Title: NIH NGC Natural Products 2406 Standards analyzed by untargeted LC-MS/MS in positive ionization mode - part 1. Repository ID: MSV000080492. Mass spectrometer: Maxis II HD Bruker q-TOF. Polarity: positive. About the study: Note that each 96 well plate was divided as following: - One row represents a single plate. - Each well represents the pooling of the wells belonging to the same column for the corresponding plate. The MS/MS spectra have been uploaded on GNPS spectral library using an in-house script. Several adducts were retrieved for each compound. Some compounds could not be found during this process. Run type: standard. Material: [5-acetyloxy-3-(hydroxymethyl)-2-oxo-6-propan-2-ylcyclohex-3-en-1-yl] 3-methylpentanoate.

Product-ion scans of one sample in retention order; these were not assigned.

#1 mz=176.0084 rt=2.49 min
**major (above 25% of base peak)** 95.0089 / 104.0130 / 116.0062
**minor (below 25%)** 86.0018 / 86.9978 / 76.9977 / 97.0063 / 146.0083 / 125.0110 / 88.0018

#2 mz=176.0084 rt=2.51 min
**major (above 25% of base peak)** 95.0089 / 116.0042 / 125.0096 / 104.0102 / 86.0027
**minor (below 25%)** 146.0070 / 105.0157 / 99.9757 / 117.0100 / 80.9468

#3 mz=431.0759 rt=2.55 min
**major (above 25% of base peak)** 153.0199 / 349.0665 / 331.0386 / 391.0616 / 313.0345
**minor (below 25%)** 297.0642 / 188.0718 / 384.1644 / 216.0619 / 111.0303

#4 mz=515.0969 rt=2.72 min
**major (above 25% of base peak)** 515.0980 / 431.0027 / 473.0519
**minor (below 25%)** 403.0089 / 432.0067 / 474.0538 / 487.1019 / 375.0179 / 404.0082 / 347.0211

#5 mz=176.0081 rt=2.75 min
**major (above 25% of base peak)** 95.0079 / 104.0136
**minor (below 25%)** 116.0049 / 86.0048 / 96.0012 / 125.0100 / 146.0072 / 76.9974 / 106.9997 / 79.9843

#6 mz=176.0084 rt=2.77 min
**major (above 25% of base peak)** 95.0085 / 104.0135 / 116.0035
**minor (below 25%)** 125.0100 / 86.0023 / 146.0059 / 76.9970 / 86.9908 / 96.0022 / 97.9970

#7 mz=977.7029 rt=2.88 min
**major (above 25% of base peak)** 453.3362 / 471.3517 / 407.3289 / 159.1169 / 133.1006 / 435.3210 / 145.1009 / 147.1142 / 454.3391
**minor (below 25%)** 425.3378

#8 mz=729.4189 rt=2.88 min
**major (above 25% of base peak)** 79.0215
**minor (below 25%)** 471.3517 / 453.3389 / 425.3381 / 147.1148 / 407.3362 / 486.3181 / 185.1300 / 489.3485 / 148.0793

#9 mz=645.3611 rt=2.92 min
**major (above 25% of base peak)** 483.3116 / 371.2613 / 139.0776 / 353.2478 / 149.1309
**minor (below 25%)** 484.3074 / 147.1152 / 159.1139 / 157.1023 / 123.1144

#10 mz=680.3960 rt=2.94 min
**major (above 25% of base peak)** 483.3142 / 139.0750 / 371.2560 / 187.1489 / 205.1191 / 533.3135 / 107.0846 / 161.1321 / 159.1142 / 353.2416

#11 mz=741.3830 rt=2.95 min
**major (above 25% of base peak)** 483.3103 / 371.2627 / 121.1002 / 139.0744 / 533.3032 / 131.0870
**minor (below 25%)** 309.2572 / 372.2589 / 353.2484 / 187.1491

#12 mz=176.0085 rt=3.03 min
**major (above 25% of base peak)** 95.0090 / 104.0147 / 86.0038
**minor (below 25%)** 116.0074 / 125.0107 / 97.0043 / 95.9983 / 77.9865 / 146.0079 / 117.0008
